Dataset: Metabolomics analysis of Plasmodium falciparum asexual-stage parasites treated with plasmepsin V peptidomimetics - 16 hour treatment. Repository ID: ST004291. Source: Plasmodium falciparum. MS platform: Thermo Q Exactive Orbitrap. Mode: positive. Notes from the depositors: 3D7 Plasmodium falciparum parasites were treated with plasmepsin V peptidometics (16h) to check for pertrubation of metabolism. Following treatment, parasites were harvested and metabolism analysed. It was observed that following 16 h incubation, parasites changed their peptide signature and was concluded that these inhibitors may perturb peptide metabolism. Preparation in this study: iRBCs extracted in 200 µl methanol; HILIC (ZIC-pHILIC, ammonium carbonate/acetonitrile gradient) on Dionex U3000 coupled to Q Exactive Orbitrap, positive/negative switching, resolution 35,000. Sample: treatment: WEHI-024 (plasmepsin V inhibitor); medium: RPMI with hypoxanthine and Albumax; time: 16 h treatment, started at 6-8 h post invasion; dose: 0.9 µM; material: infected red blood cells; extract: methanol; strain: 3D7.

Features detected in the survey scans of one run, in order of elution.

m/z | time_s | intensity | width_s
340.325 | 771 | 7.0e4 | 6
164.063 | 771 | 4.3e4 | 10
193.095 | 771 | 3.6e4 | 15
260.149 | 772 | 1.4e5 | 15
178.107 | 772 | 6.5e4 | 16
256.059 | 773 | 6.5e4 | 29
212.174 | 773 | 5.5e4 | 31
158.154 | 773 | 5.4e4 | 4
260.020 | 773 | 5.1e4 | 17
183.102 | 773 | 3.8e4 | 10
318.129 | 774 | 9.4e4 | 11
236.072 | 774 | 6.8e4 | 8
433.167 | 774 | 5.6e4 | 12
221.113 | 775 | 6.4e4 | 8
203.103 | 775 | 5.1e4 | 10
212.136 | 776 | 5.7e4 | 4
264.001 | 776 | 4.9e4 | 19
329.005 | 776 | 4.8e4 | 6
212.013 | 777 | 4.2e4 | 15
299.712 | 777 | 3.7e4 | 7
162.929 | 778 | 9.5e4 | 34
296.918 | 778 | 5.4e4 | 13
247.016 | 778 | 3.9e4 | 22
596.216 | 778 | 3.7e4 | 12
261.108 | 779 | 1.0e5 | 14
268.893 | 779 | 7.8e4 | 22
181.070 | 779 | 6.4e4 | 8
312.217 | 779 | 4.2e4 | 8
294.206 | 779 | 3.9e4 | 17
213.177 | 779 | 3.8e4 | 22
148.060 | 779 | 3.8e4 | 4
212.180 | 779 | 3.5e4 | 13
212.129 | 780 | 1.3e5 | 4
340.329 | 780 | 8.5e4 | 4
212.067 | 780 | 8.0e4 | 35
251.164 | 780 | 6.4e4 | 19
340.203 | 780 | 6.3e4 | 19
239.127 | 780 | 5.1e4 | 27
156.102 | 780 | 4.3e4 | 18
175.107 | 781 | 1.6e5 | 16
